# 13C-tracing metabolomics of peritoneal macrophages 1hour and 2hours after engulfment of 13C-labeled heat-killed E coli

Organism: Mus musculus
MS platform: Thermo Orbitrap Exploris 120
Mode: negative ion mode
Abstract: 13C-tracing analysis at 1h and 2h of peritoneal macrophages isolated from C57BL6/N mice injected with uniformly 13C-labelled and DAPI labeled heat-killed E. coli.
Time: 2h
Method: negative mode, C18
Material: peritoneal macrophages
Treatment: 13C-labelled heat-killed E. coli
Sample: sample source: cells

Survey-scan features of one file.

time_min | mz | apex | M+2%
0.55 | 268.916 | 7.2e5 | -
0.56 | 96.970 | 1.6e7 | -
0.56 | 78.959 | 3.5e6 | -
0.56 | 196.895 | 1.9e6 | -
0.56 | 136.892 | 1.3e6 | -
0.56 | 356.999 | 8.1e5 | -
0.57 | 133.014 | 3.7e6 | -
0.57 | 266.968 | 8.4e5 | -
0.57 | 233.078 | 8.4e5 | -
0.57 | 326.989 | 7.3e5 | -
0.57 | 194.947 | 1.0e7 | -
0.57 | 134.895 | 7.8e6 | -
0.57 | 176.936 | 7.7e6 | -
0.57 | 184.986 | 7.2e6 | 1
0.57 | 132.030 | 6.5e6 | 6
0.57 | 191.020 | 4.9e6 | 3
0.57 | 291.083 | 4.2e6 | 2
0.57 | 196.895 | 3.0e6 | -
0.57 | 292.923 | 1.8e6 | -
0.57 | 174.041 | 1.3e6 | -
0.57 | 168.991 | 1.3e6 | -
0.57 | 136.044 | 7.2e5 | -
0.57 | 324.094 | 1.2e7 | 2
0.57 | 132.946 | 9.6e6 | -
0.57 | 89.024 | 6.1e6 | 1
0.57 | 78.959 | 5.6e6 | -
0.57 | 134.943 | 3.5e6 | -
0.57 | 135.030 | 2.3e6 | -
0.57 | 195.051 | 1.9e6 | -
0.57 | 135.895 | 1.2e6 | -
0.57 | 105.019 | 9.0e5 | -
0.57 | 360.070 | 7.5e5 | -
0.58 | 175.025 | 1.8e8 | 1
0.58 | 96.970 | 4.4e7 | 1
0.58 | 115.004 | 7.3e6 | -
0.58 | 323.029 | 4.0e6 | -
0.58 | 202.079 | 2.8e6 | -
0.58 | 308.099 | 2.2e6 | -
0.58 | 128.035 | 1.9e6 | -
0.58 | 226.996 | 1.8e6 | 42
0.58 | 140.012 | 1.7e6 | -
0.58 | 245.043 | 1.5e6 | -
0.58 | 208.986 | 1.3e6 | -
0.58 | 173.009 | 1.2e6 | -
0.58 | 421.006 | 8.7e5 | -
0.58 | 87.009 | 8.6e5 | -
0.58 | 322.045 | 8.2e5 | -
0.58 | 211.001 | 7.2e5 | -
0.58 | 89.024 | 1.3e7 | 1
0.58 | 146.046 | 8.3e6 | -
0.58 | 362.051 | 3.6e6 | -
0.58 | 159.965 | 1.9e6 | -
0.58 | 347.040 | 1.5e6 | -
0.59 | 306.077 | 1.4e7 | 4
0.59 | 300.040 | 1.4e6 | -
0.59 | 404.053 | 7.9e5 | -
0.60 | 134.895 | 1.1e7 | -
0.60 | 136.892 | 3.4e6 | -
0.60 | 145.963 | 1.7e6 | -
0.60 | 189.040 | 9.6e5 | -
0.60 | 195.811 | 2.5e6 | -
0.60 | 153.869 | 1.9e6 | -
0.60 | 199.805 | 1.6e6 | -
0.60 | 155.866 | 1.3e6 | -
0.60 | 205.083 | 9.8e5 | -
0.60 | 232.094 | 7.7e5 | -
0.61 | 167.021 | 6.4e6 | -
0.61 | 145.062 | 3.2e6 | -
0.61 | 197.808 | 2.5e6 | -
0.61 | 104.035 | 1.5e6 | -
0.61 | 271.004 | 1.5e6 | -
0.61 | 243.966 | 1.4e6 | -
0.61 | 131.046 | 1.1e6 | -
0.61 | 175.072 | 9.6e5 | -
0.61 | 154.928 | 8.9e5 | -
0.61 | 127.001 | 6.4e6 | -
0.61 | 181.966 | 2.8e6 | -
0.61 | 92.928 | 2.2e6 | -
0.61 | 94.925 | 1.3e6 | -
0.61 | 88.040 | 1.0e6 | -
0.61 | 146.966 | 9.3e5 | -
0.61 | 183.963 | 9.0e5 | -
0.61 | 141.017 | 2.0e7 | -
0.61 | 215.033 | 6.3e6 | 31
0.61 | 116.972 | 1.9e6 | -
0.61 | 191.995 | 1.3e6 | -
0.61 | 118.051 | 1.2e6 | -
0.61 | 217.048 | 8.9e5 | -
0.61 | 295.050 | 8.0e5 | -
0.62 | 237.091 | 1.1e7 | 4
0.62 | 179.056 | 3.8e6 | -
0.62 | 181.072 | 3.1e6 | -
0.62 | 209.004 | 3.0e6 | -
0.62 | 305.079 | 1.9e6 | -
0.62 | 206.010 | 1.1e6 | -
0.62 | 346.056 | 8.7e5 | -
0.62 | 225.062 | 8.5e5 | -
0.62 | 118.970 | 8.1e5 | -
0.62 | 104.954 | 7.3e5 | -
0.62 | 112.986 | 9.3e6 | -
0.62 | 223.020 | 4.1e6 | -
0.62 | 319.095 | 1.5e6 | -
0.62 | 348.966 | 1.0e6 | -
0.62 | 362.982 | 9.9e5 | -
0.62 | 120.012 | 8.1e5 | -
0.62 | 280.979 | 7.6e5 | -
0.63 | 141.017 | 4.0e7 | 1
0.63 | 127.001 | 2.8e7 | 1
0.63 | 305.023 | 9.1e6 | 1
0.63 | 291.007 | 8.7e6 | 2
0.63 | 373.010 | 7.8e6 | 2
0.63 | 387.026 | 6.8e6 | 2
0.63 | 358.995 | 4.9e6 | 2
0.63 | 455.014 | 4.8e6 | 2
0.63 | 469.029 | 3.5e6 | -
0.63 | 440.998 | 3.2e6 | 3
0.63 | 537.017 | 2.5e6 | 4
0.63 | 523.001 | 2.2e6 | -
0.63 | 344.979 | 1.8e6 | -
0.63 | 551.033 | 1.6e6 | -
0.63 | 619.020 | 1.4e6 | -
0.63 | 605.004 | 1.4e6 | -
0.63 | 508.985 | 1.4e6 | -
0.63 | 194.989 | 1.3e6 | -
0.63 | 633.035 | 9.5e5 | -
0.63 | 701.023 | 9.1e5 | -
0.63 | 687.007 | 8.7e5 | -
0.63 | 276.992 | 4.2e6 | -
0.63 | 102.957 | 1.6e6 | -
0.63 | 426.982 | 1.4e6 | 9
0.63 | 262.976 | 1.3e6 | -
0.63 | 388.985 | 1.2e6 | -
0.63 | 552.991 | 9.1e5 | -
0.63 | 470.988 | 9.0e5 | -
0.63 | 403.000 | 8.9e5 | -
0.63 | 456.972 | 8.1e5 | -
0.63 | 590.989 | 8.1e5 | -
0.63 | 538.975 | 7.1e5 | -
0.64 | 156.991 | 8.3e5 | -
0.65 | 112.986 | 7.2e6 | -
0.66 | 184.059 | 1.6e6 | -
0.66 | 198.075 | 1.3e6 | -
0.66 | 179.056 | 1.3e6 | -
0.66 | 127.001 | 1.8e7 | -
0.66 | 267.074 | 4.2e6 | -
0.66 | 180.067 | 3.1e6 | -
0.66 | 116.072 | 2.7e6 | -
0.66 | 148.044 | 1.5e6 | -
0.66 | 243.062 | 1.2e6 | -
0.66 | 217.119 | 1.2e6 | -
0.66 | 216.031 | 1.2e6 | -
0.66 | 173.093 | 8.9e5 | -
0.66 | 173.009 | 8.8e5 | -
0.66 | 99.009 | 7.3e5 | -
0.67 | 141.017 | 2.7e7 | -
0.67 | 127.001 | 1.9e7 | -
0.67 | 223.020 | 2.3e6 | -
0.67 | 130.087 | 1.8e6 | -
0.68 | 212.090 | 7.4e5 | -
0.68 | 127.001 | 1.8e7 | -
0.69 | 141.017 | 2.7e7 | -
0.69 | 99.006 | 8.5e5 | -
0.70 | 112.986 | 8.0e6 | -
0.74 | 116.929 | 1.4e6 | -
0.76 | 116.929 | 1.7e6 | -
0.76 | 130.087 | 1.5e6 | -
0.77 | 141.017 | 1.0e6 | -
0.77 | 130.087 | 1.6e6 | -
0.77 | 145.963 | 1.2e6 | -
0.77 | 194.906 | 7.6e5 | -
0.78 | 116.929 | 1.7e6 | -
0.79 | 194.906 | 7.2e5 | -
0.80 | 116.929 | 1.7e6 | -
0.81 | 145.963 | 1.3e6 | -
0.85 | 116.929 | 1.7e6 | -
0.88 | 116.929 | 1.7e6 | -
0.89 | 202.079 | 1.2e6 | -
0.94 | 145.963 | 1.2e6 | -
0.96 | 116.929 | 1.5e6 | -
1.02 | 202.079 | 1.2e6 | -
1.02 | 164.072 | 7.2e5 | -
1.05 | 145.963 | 1.2e6 | -
1.09 | 145.963 | 1.3e6 | -
1.09 | 164.072 | 8.7e5 | -
1.10 | 202.079 | 1.3e6 | -
1.11 | 116.929 | 1.7e6 | -
1.13 | 202.079 | 1.2e6 | -
1.13 | 145.963 | 1.2e6 | -
1.13 | 164.072 | 8.8e5 | -
1.18 | 202.079 | 1.3e6 | -
1.18 | 145.963 | 1.3e6 | -
1.21 | 116.929 | 1.6e6 | -
1.26 | 145.963 | 1.3e6 | -
1.33 | 116.929 | 1.5e6 | -
1.33 | 202.079 | 1.2e6 | -
1.33 | 145.963 | 1.2e6 | -
1.39 | 145.963 | 1.2e6 | -
1.44 | 145.963 | 1.2e6 | -
1.45 | 116.929 | 1.5e6 | -
1.47 | 116.929 | 1.5e6 | -
1.51 | 145.963 | 1.2e6 | -
1.55 | 116.929 | 1.5e6 | -
1.59 | 145.963 | 1.2e6 | -
1.63 | 145.963 | 1.2e6 | -
1.68 | 145.963 | 1.2e6 | -
1.68 | 202.079 | 1.2e6 | -
1.70 | 203.082 | 1.8e6 | -
1.72 | 103.040 | 1.1e6 | -
1.72 | 243.171 | 7.1e5 | -
1.74 | 116.929 | 1.6e6 | -
1.74 | 207.012 | 8.4e5 | -
1.75 | 168.989 | 1.1e6 | -
1.75 | 171.103 | 8.3e5 | -
1.76 | 215.129 | 1.5e6 | -
1.78 | 116.929 | 4.0e6 | -
1.78 | 234.064 | 9.1e5 | -
1.79 | 241.072 | 3.6e6 | -
1.79 | 185.118 | 7.5e5 | -
1.80 | 248.080 | 2.6e7 | -
1.80 | 497.167 | 4.0e6 | 8
1.80 | 249.078 | 2.3e6 | -
1.80 | 447.187 | 1.1e6 | -
1.80 | 519.149 | 1.2e6 | 7
1.81 | 251.096 | 1.2e6 | -
1.81 | 149.061 | 8.2e5 | -
1.81 | 299.045 | 2.9e6 | 11
1.81 | 255.088 | 2.3e6 | -
1.81 | 353.032 | 1.0e6 | -
1.82 | 275.054 | 8.0e6 | -
1.82 | 286.083 | 1.4e6 | 5
1.82 | 187.134 | 1.1e6 | -
1.82 | 228.161 | 9.6e5 | -
1.82 | 277.051 | 3.2e6 | -
1.83 | 285.083 | 1.5e7 | 7
1.83 | 145.963 | 1.5e6 | -
1.83 | 239.078 | 3.3e7 | 7
1.83 | 299.099 | 8.1e6 | -
1.83 | 112.986 | 9.5e5 | -
1.83 | 276.054 | 7.5e5 | -
1.83 | 240.077 | 3.2e6 | -
1.83 | 300.098 | 7.2e5 | -
1.84 | 533.224 | 2.4e6 | 5
1.84 | 207.106 | 2.0e6 | -
1.84 | 443.142 | 9.6e5 | -
1.85 | 221.121 | 7.9e6 | -
1.85 | 339.003 | 1.3e6 | -
1.85 | 242.176 | 5.9e6 | -
1.86 | 116.929 | 7.2e6 | -
1.86 | 242.176 | 1.5e7 | 1
1.86 | 141.017 | 9.6e5 | -
1.86 | 315.181 | 8.1e5 | -
1.88 | 116.929 | 7.4e6 | -
1.88 | 619.261 | 1.4e6 | 7
1.88 | 117.929 | 8.8e5 | -
1.89 | 116.929 | 6.6e6 | -
1.89 | 207.106 | 2.4e6 | -
1.89 | 345.050 | 7.2e5 | -
1.89 | 243.160 | 2.3e6 | -
1.89 | 253.145 | 7.5e5 | -
1.90 | 283.104 | 9.5e5 | -
1.91 | 237.098 | 1.4e6 | -
1.91 | 705.298 | 9.0e5 | 10
1.91 | 161.100 | 1.0e6 | -
1.92 | 221.121 | 1.0e7 | 4
1.92 | 277.184 | 2.5e6 | 5
1.93 | 619.289 | 1.5e6 | 7
1.93 | 297.153 | 3.0e7 | 4
1.93 | 265.148 | 1.4e7 | 4
1.93 | 211.127 | 9.2e5 | -
1.94 | 134.895 | 2.5e6 | -
1.94 | 215.165 | 2.0e6 | -
1.94 | 791.334 | 7.3e5 | -
1.95 | 213.150 | 4.3e6 | -
1.95 | 291.200 | 1.7e6 | -
1.95 | 555.273 | 1.5e6 | -
1.95 | 507.273 | 7.5e5 | -
1.96 | 216.854 | 9.8e5 | -
1.96 | 379.156 | 8.5e5 | -
1.96 | 323.169 | 7.4e5 | -
1.96 | 311.169 | 8.2e7 | 4
1.96 | 134.895 | 3.5e6 | -
1.96 | 411.094 | 1.8e6 | -
1.96 | 279.164 | 1.1e6 | -
1.96 | 623.345 | 1.0e6 | -
1.96 | 325.167 | 9.4e5 | -
1.97 | 293.176 | 6.1e6 | -
1.97 | 309.174 | 3.7e6 | 7
1.98 | 337.184 | 7.4e5 | -
1.98 | 353.200 | 3.1e6 | 5
1.98 | 332.174 | 2.7e6 | -
1.98 | 665.355 | 7.6e5 | -
1.99 | 325.184 | 8.9e7 | 4
1.99 | 425.110 | 2.0e6 | 6
1.99 | 277.145 | 1.5e6 | -
1.99 | 651.376 | 1.2e6 | -
1.99 | 421.227 | 1.0e6 | -
1.99 | 733.457 | 8.8e5 | 12
1.99 | 293.180 | 3.2e6 | -
1.99 | 509.289 | 2.9e6 | -
2.00 | 145.963 | 1.7e6 | -
2.00 | 397.227 | 1.2e6 | -
2.00 | 143.108 | 7.5e5 | -
2.00 | 441.253 | 7.7e5 | -
2.02 | 339.200 | 5.8e7 | 4
2.02 | 439.125 | 1.1e6 | -
2.02 | 599.320 | 3.2e6 | 5
2.02 | 365.088 | 2.5e6 | 7
2.02 | 351.073 | 2.0e6 | 6
2.02 | 143.108 | 1.4e6 | -
2.02 | 524.300 | 1.6e6 | 6
2.03 | 473.283 | 1.9e6 | -
2.03 | 337.206 | 1.6e6 | -
2.04 | 353.215 | 8.3e5 | -
2.04 | 239.060 | 7.3e6 | 12
2.04 | 417.211 | 3.3e6 | -
2.04 | 223.028 | 3.0e6 | 8
2.04 | 240.059 | 1.1e6 | -
2.04 | 381.232 | 1.0e6 | -
2.06 | 357.123 | 1.3e6 | -
2.07 | 243.197 | 1.6e6 | -
2.07 | 903.463 | 1.0e6 | -
2.07 | 239.129 | 1.6e6 | -
2.07 | 666.060 | 1.4e6 | -
2.07 | 911.461 | 1.1e6 | -
2.08 | 141.017 | 7.5e5 | -
2.09 | 136.892 | 2.1e6 | -
2.09 | 285.207 | 7.4e5 | -
2.10 | 389.292 | 8.2e5 | -
2.10 | 157.123 | 9.3e6 | -
2.10 | 429.180 | 1.5e6 | -
2.10 | 383.175 | 9.1e5 | -
2.11 | 487.419 | 3.9e6 | -
2.11 | 366.222 | 2.0e6 | -
2.11 | 463.328 | 1.4e6 | -
2.11 | 473.218 | 1.3e7 | 5
2.11 | 459.203 | 5.6e6 | 4
2.11 | 449.174 | 2.6e6 | 32
2.11 | 371.138 | 8.9e5 | -
2.12 | 255.197 | 2.4e6 | -
2.12 | 419.151 | 5.4e6 | 44
2.12 | 446.171 | 1.2e6 | -
2.12 | 366.168 | 7.9e5 | -
2.13 | 211.134 | 3.9e6 | -
2.13 | 816.576 | 9.3e5 | 19
2.13 | 443.196 | 8.0e5 | -
2.13 | 116.929 | 5.8e6 | -
2.14 | 313.239 | 1.1e6 | -
2.15 | 171.139 | 1.1e6 | -
2.15 | 366.164 | 7.5e5 | -
2.16 | 500.278 | 8.8e5 | -
2.16 | 315.254 | 1.3e7 | 1
2.16 | 351.231 | 2.3e6 | 37
2.17 | 257.176 | 2.0e7 | -
2.17 | 587.471 | 4.6e6 | -
2.17 | 136.892 | 3.1e6 | -
2.17 | 563.381 | 1.6e6 | -
2.17 | 428.874 | 9.3e5 | -
2.17 | 465.305 | 2.5e6 | -
2.17 | 430.871 | 7.8e5 | -
2.18 | 171.139 | 4.9e6 | -
2.18 | 145.963 | 1.8e6 | -
2.18 | 134.895 | 7.0e6 | -
2.19 | 313.079 | 3.1e6 | -
2.20 | 171.139 | 1.8e7 | -
2.20 | 501.435 | 6.1e6 | 5
2.20 | 477.344 | 2.2e6 | -
2.20 | 521.387 | 8.9e5 | -
2.20 | 351.203 | 3.3e7 | 2
2.21 | 347.262 | 1.1e6 | -
2.21 | 283.264 | 1.0e6 | -
2.21 | 535.403 | 7.5e5 | -
2.21 | 389.309 | 2.5e8 | 3
2.21 | 375.294 | 1.1e8 | 3
2.21 | 533.406 | 1.6e7 | -
2.21 | 519.391 | 1.4e7 | 4
2.21 | 467.287 | 1.3e7 | -
2.21 | 425.185 | 4.9e6 | -
2.21 | 202.079 | 4.0e6 | -
2.21 | 449.295 | 2.9e6 | -
2.21 | 352.202 | 1.4e6 | -
2.21 | 579.358 | 1.2e6 | -
2.22 | 365.218 | 3.6e7 | 7
2.22 | 305.197 | 3.4e7 | 7
2.22 | 116.929 | 7.7e6 | -
2.22 | 453.271 | 6.8e6 | -
2.22 | 365.164 | 6.1e6 | -
2.22 | 271.228 | 5.6e6 | -
2.22 | 411.170 | 5.3e6 | 10
2.22 | 407.266 | 3.1e6 | 12
2.22 | 306.197 | 2.3e6 | 21
2.22 | 403.289 | 1.8e6 | -
2.22 | 327.254 | 1.4e6 | -
2.22 | 470.261 | 1.4e6 | -
2.22 | 611.402 | 1.2e6 | 14
2.22 | 255.233 | 1.1e6 | -
2.22 | 687.579 | 9.7e5 | -
2.22 | 761.581 | 9.7e5 | -
2.22 | 97.328 | 8.4e5 | -
2.22 | 361.278 | 2.7e6 | -
2.23 | 313.238 | 9.0e5 | -
